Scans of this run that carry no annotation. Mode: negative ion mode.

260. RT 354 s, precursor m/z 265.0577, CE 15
126.0081 <45> | 127.1149 <60> | 151.1111 <32> | 154.9241 <54> | 155.0548 <92> | 161.1331 <56> | 163.0413 <40> | 170.8721 <54> | 175.1120 <32> | 177.0849 <62> | 177.1221 <40> | 177.1288 <46> | 185.1791 <50> | 191.8234 <58> | 195.0892 <50> | 196.0583 <100> | 204.9290 <64> | 205.1582 <58> | 207.0954 <68> | 219.0636 <32> | 221.0757 <32> | 222.0649 <40> | 223.0680 <46> | 227.8637 <72> | 240.7577 <44>

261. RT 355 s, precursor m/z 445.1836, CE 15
71.0138 <22> | 86.9783 <26> | 96.9583 <23> | 106.9785 <41> | 109.0292 <23> | 111.0444 <26> | 115.0263 <23> | 126.9902 <45> | 135.0459 <27> | 141.0924 <35> | 174.9549 <100> | 175.0185 <37> | 181.0841 <35> | 185.0570 <56> | 188.8557 <30> | 196.1306 <28> | 197.0068 <30> | 203.0702 <24> | 224.0701 <38> | 225.0837 <35> | 226.9943 <36> | 232.9830 <23> | 238.1344 <32> | 252.0650 <30> | 269.0361 <43> | 271.0554 <34> | 271.1297 <42> | 339.8220 <25> | 347.0428 <28> | 377.2130 <48> | 378.2178 <40> | 384.2075 <32> | 385.2299 <29> | 387.1357 <23> | 401.1809 <36> | 445.1819 <64>

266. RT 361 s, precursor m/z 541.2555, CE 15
96.0177 <1> | 100.9354 <1> | 113.0227 <2> | 198.1123 <1> | 206.0047 <2> | 276.1632 <1> | 281.0994 <1> | 285.1591 <2> | 293.7034 <1> | 297.0690 <2> | 300.0435 <1> | 318.2172 <1> | 319.0720 <1> | 319.0877 <1> | 330.2104 <1> | 331.3227 <1> | 335.2114 <1> | 337.1870 <1> | 365.0829 <1> | 366.1898 <2> | 367.2025 <2> | 403.2008 <1> | 404.0645 <1> | 407.1613 <1> | 431.0760 <1> | 452.0681 <1> | 474.1638 <5> | 475.1657 <2> | 495.2048 <2> | 495.2192 <2> | 511.2456 <2> | 514.4386 <1> | 523.2509 <1> | 524.2402 <4> | 525.2439 <1> | 541.2560 <100>

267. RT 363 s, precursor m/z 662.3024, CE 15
99.0097 <32> | 113.0242 <46> | 141.0916 <51> | 187.0979 <47> | 228.0993 <37> | 237.2553 <38> | 265.0966 <34> | 319.1422 <32> | 346.8318 <42> | 347.1101 <30> | 365.0535 <34> | 443.1787 <35> | 459.2115 <35> | 461.1304 <34> | 473.1535 <32> | 517.1742 <36> | 527.2776 <65> | 528.2854 <100> | 535.2590 <43> | 541.2554 <43> | 549.1231 <30> | 549.1352 <69> | 550.1400 <45> | 551.1266 <37> | 564.1524 <31> | 567.1578 <40> | 573.1238 <61> | 574.1312 <34> | 575.1315 <91> | 595.1254 <45> | 595.1718 <81> | 595.2356 <33> | 597.1321 <42> | 598.2151 <31> | 617.1152 <32> | 650.0398 <31>

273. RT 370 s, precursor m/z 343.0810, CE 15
79.9593 <10> | 80.9651 <7> | 85.0661 <9> | 97.0649 <7> | 135.0473 <9> | 138.0629 <7> | 143.0466 <14> | 147.0434 <14> | 148.0790 <7> | 150.9839 <8> | 162.0546 <9> | 163.0461 <9> | 169.0468 <9> | 171.0988 <7> | 178.0178 <8> | 183.8659 <15> | 184.0151 <9> | 193.0693 <8> | 196.0491 <11> | 197.1127 <9> | 198.0668 <11> | 202.0144 <15> | 211.0457 <22> | 217.0866 <15> | 229.1413 <9> | 233.0741 <8> | 255.1023 <9> | 262.1462 <20> | 264.1582 <100> | 265.2604 <24> | 277.0670 <9> | 289.1461 <12> | 295.0978 <8> | 327.2284 <10> | 328.0888 <27> | 343.0850 <27>

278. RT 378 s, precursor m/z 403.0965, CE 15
85.0291 <5> | 113.0251 <2> | 184.0500 <2> | 211.0388 <71> | 212.0406 <11> | 212.0456 <3> | 227.0691 <100> | 227.1284 <4> | 228.0735 <16> | 229.0759 <3> | 298.0457 <3> | 319.1873 <2>

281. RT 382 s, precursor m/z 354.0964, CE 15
79.9577 <25> | 80.9649 <6> | 83.0522 <4> | 135.0822 <3> | 136.0559 <3> | 149.0597 <3> | 150.0660 <3> | 151.0719 <3> | 152.1058 <4> | 161.1298 <2> | 163.0761 <70> | 164.0800 <17> | 165.0863 <4> | 165.0938 <7> | 165.9800 <4> | 176.0816 <4> | 196.0541 <3> | 203.0680 <3> | 214.1531 <3> | 215.0699 <3> | 218.1291 <10> | 228.1251 <5> | 232.0202 <3> | 233.1525 <100> | 234.1558 <6> | 235.0040 <2> | 243.0314 <41> | 246.0831 <2> | 247.0148 <2> | 256.1692 <4> | 274.1395 <9> | 275.0362 <3> | 277.1467 <7> | 278.7860 <5> | 299.6935 <3> | 354.0927 <4>

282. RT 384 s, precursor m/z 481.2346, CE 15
85.0282 <8> | 112.9881 <4> | 113.0248 <11> | 114.0270 <4> | 114.0420 <4> | 116.0058 <4> | 136.0533 <6> | 173.9784 <7> | 187.0091 <6> | 190.0528 <4> | 226.0682 <4> | 229.1562 <5> | 233.0803 <4> | 237.1127 <4> | 237.1508 <6> | 246.1614 <4> | 247.1706 <5> | 283.0221 <5> | 286.1729 <4> | 304.1171 <8> | 305.1734 <7> | 306.1406 <10> | 307.2221 <4> | 337.1469 <6> | 377.2040 <5> | 390.1568 <5> | 405.7236 <5> | 406.2275 <4> | 413.2131 <8> | 417.2800 <4> | 435.0600 <4> | 439.7999 <4> | 454.3181 <6> | 462.2612 <4> | 463.2193 <4> | 481.2347 <100>

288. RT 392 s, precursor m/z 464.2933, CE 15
74.0247 <2> | 85.0285 <2> | 99.0110 <4> | 113.0218 <2> | 120.9997 <3> | 131.0340 <3> | 141.0922 <3> | 155.1433 <2> | 164.0812 <2> | 173.0592 <2> | 197.1566 <5> | 218.0364 <2> | 245.1167 <3> | 272.1158 <3> | 287.0905 <3> | 287.1412 <5> | 288.1402 <3> | 288.1588 <3> | 289.1402 <3> | 290.1770 <2> | 291.1234 <4> | 294.0962 <2> | 363.0461 <2> | 364.7828 <3> | 371.1094 <3> | 385.2932 <4> | 388.0730 <3> | 392.0853 <2> | 392.1860 <4> | 399.1062 <2> | 400.2468 <3> | 417.3069 <3> | 420.0131 <2> | 423.2722 <2> | 458.2641 <2> | 464.2920 <100>

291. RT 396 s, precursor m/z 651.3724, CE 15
75.9857 <48> | 87.0107 <64> | 117.0567 <61> | 128.0340 <46> | 132.0485 <39> | 214.9987 <54> | 271.0595 <74> | 285.1202 <51> | 286.9664 <74> | 289.1080 <90> | 305.1543 <61> | 325.1228 <49> | 325.1330 <48> | 326.0942 <61> | 347.1748 <72> | 349.1282 <44> | 365.1617 <46> | 369.1697 <77> | 381.2089 <90> | 402.9727 <41> | 414.1787 <51> | 439.2363 <54> | 442.1157 <75> | 455.8494 <43> | 459.0526 <39> | 471.1470 <49> | 476.1587 <46> | 483.2487 <61> | 515.0849 <100> | 515.2673 <57> | 539.1334 <69> | 539.1528 <46> | 568.2767 <44> | 576.3371 <62> | 583.2499 <44> | 604.2375 <49>

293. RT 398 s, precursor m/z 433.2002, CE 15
61.0113 <55> | 87.0087 <38> | 95.9489 <28> | 113.0251 <60> | 123.1197 <34> | 125.0979 <48> | 164.1427 <32> | 167.1462 <37> | 199.1351 <41> | 203.0706 <30> | 229.0466 <34> | 240.1048 <38> | 243.1019 <39> | 253.1759 <29> | 257.1118 <38> | 257.1717 <74> | 259.1854 <30> | 261.1492 <80> | 267.1183 <34> | 271.1205 <38> | 300.1253 <28> | 307.0941 <38> | 323.0880 <42> | 343.0319 <32> | 345.1294 <30> | 357.1820 <38> | 364.1431 <40> | 369.1546 <35> | 370.8105 <34> | 380.1725 <28> | 381.9314 <30> | 387.1337 <29> | 390.1646 <35> | 405.2218 <42> | 433.1950 <90> | 433.2062 <100>

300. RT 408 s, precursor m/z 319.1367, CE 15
107.0501 <39> | 123.0721 <39> | 124.0770 <33> | 126.0585 <39> | 127.0502 <48> | 128.9966 <62> | 136.0549 <95> | 143.1085 <32> | 145.0700 <70> | 159.0384 <59> | 169.0644 <52> | 187.0233 <33> | 187.0368 <38> | 191.1402 <56> | 211.0767 <98> | 213.1474 <38> | 216.0769 <64> | 231.1395 <58> | 234.0352 <73> | 237.1418 <39> | 241.1613 <42> | 241.9838 <36> | 245.9804 <80> | 250.0401 <33> | 253.1405 <48> | 253.1468 <44> | 254.1603 <39> | 255.1720 <52> | 259.0350 <74> | 272.2712 <59> | 273.1821 <35> | 275.1600 <61> | 277.1253 <33> | 277.3011 <59> | 302.1446 <100> | 303.1975 <38>

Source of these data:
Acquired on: Waters SYNAPT G2-S
